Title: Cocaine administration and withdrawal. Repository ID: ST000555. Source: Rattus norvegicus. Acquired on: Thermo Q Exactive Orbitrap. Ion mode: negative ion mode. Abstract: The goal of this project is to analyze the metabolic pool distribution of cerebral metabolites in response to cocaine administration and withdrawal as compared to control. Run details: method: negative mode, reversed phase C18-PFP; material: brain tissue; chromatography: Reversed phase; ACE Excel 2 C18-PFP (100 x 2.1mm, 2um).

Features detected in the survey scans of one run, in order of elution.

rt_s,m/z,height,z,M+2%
309,479.4,1.6e4,-,-
309,449.3,1.6e4,-,-
309,493.2,1.5e4,-,-
309,701.2,1.3e4,1,-
309,450.4,1.0e4,-,-
309,473.4,6.9e3,-,-
309,462.4,6.4e3,-,-
309,871.0,6.1e3,-,-
309,613.4,6.0e3,-,-
309,768.9,5.7e3,-,-
309,457.3,3.9e4,1,-
309,402.2,2.5e4,-,-
309,810.5,1.9e4,-,-
309,964.5,1.0e4,-,-
309,890.3,9.4e3,-,-
309,834.8,9.3e3,-,-
309,513.2,9.3e3,-,-
309,541.0,8.9e3,-,-
309,514.0,7.7e3,-,-
309,902.6,7.2e3,-,-
309,563.2,5.7e3,-,-
309,863.4,5.6e3,-,-
309,814.9,5.6e3,-,-
310,475.2,2.8e4,1,-
310,857.5,1.9e4,-,-
310,320.3,1.9e4,-,-
310,447.4,1.6e4,-,-
310,489.2,1.2e4,1,-
310,540.6,1.1e4,-,-
310,494.2,1.0e4,-,-
310,581.0,9.5e3,-,-
310,414.5,8.8e3,-,-
310,983.2,8.3e3,-,-
310,579.3,7.1e3,-,-
310,423.1,6.9e3,-,-
310,933.8,6.6e3,-,-
310,470.7,3.8e4,-,-
310,398.2,2.4e4,-,-
310,203.2,2.2e4,-,-
310,497.2,2.0e4,-,-
310,905.2,1.6e4,-,-
310,855.3,1.4e4,-,-
310,777.5,1.2e4,-,-
310,805.8,1.2e4,-,-
310,874.2,1.0e4,-,-
310,95.0,9.5e3,-,-
310,518.8,9.5e3,-,-
310,758.5,9.4e3,-,-
310,542.1,8.8e3,-,-
310,738.5,8.7e3,-,-
310,924.3,8.7e3,-,-
310,509.4,8.6e3,-,-
310,554.5,7.8e3,-,-
310,469.3,7.8e3,-,-
310,603.1,7.0e3,-,-
310,522.6,7.0e3,-,-
310,723.9,6.9e3,-,-
310,799.1,5.6e3,-,-
310,495.3,3.3e4,-,-
310,682.8,2.4e4,-,-
310,705.2,1.8e4,1,-
310,766.5,1.5e4,1,-
310,697.3,1.4e4,-,-
310,748.5,1.1e4,-,-
310,284.3,1.1e4,-,-
310,410.3,9.6e3,-,-
310,935.4,9.5e3,-,-
310,639.4,8.8e3,-,-
310,903.8,8.6e3,-,-
310,236.3,8.4e3,-,-
310,776.2,8.2e3,-,-
310,757.4,8.1e3,-,-
310,322.3,8.1e3,-,-
310,966.5,7.6e3,-,-
310,181.0,7.5e3,-,-
310,769.9,6.9e3,-,-
310,606.4,6.8e3,-,-
310,729.1,6.2e3,-,-
310,419.3,5.6e3,-,-
311,263.2,2.8e4,1,-
311,363.1,1.5e4,-,-
311,766.2,1.4e4,-,-
311,930.1,8.0e3,-,-
311,371.3,7.7e3,-,-
311,839.6,7.0e3,-,-
311,905.5,6.8e3,-,-
311,995.5,5.6e3,-,-
311,900.4,1.5e4,-,-
311,833.9,1.4e4,-,-
311,280.3,8.0e3,-,-
311,309.2,7.7e3,-,-
311,473.0,7.0e3,-,-
311,163.1,6.2e3,-,-
311,720.7,6.1e3,-,-
311,731.2,5.7e3,-,-
311,605.6,5.6e3,-,-
311,340.4,2.3e4,-,-
311,291.3,2.0e4,-,-
311,235.2,1.8e4,-,-
311,417.2,1.7e4,-,-
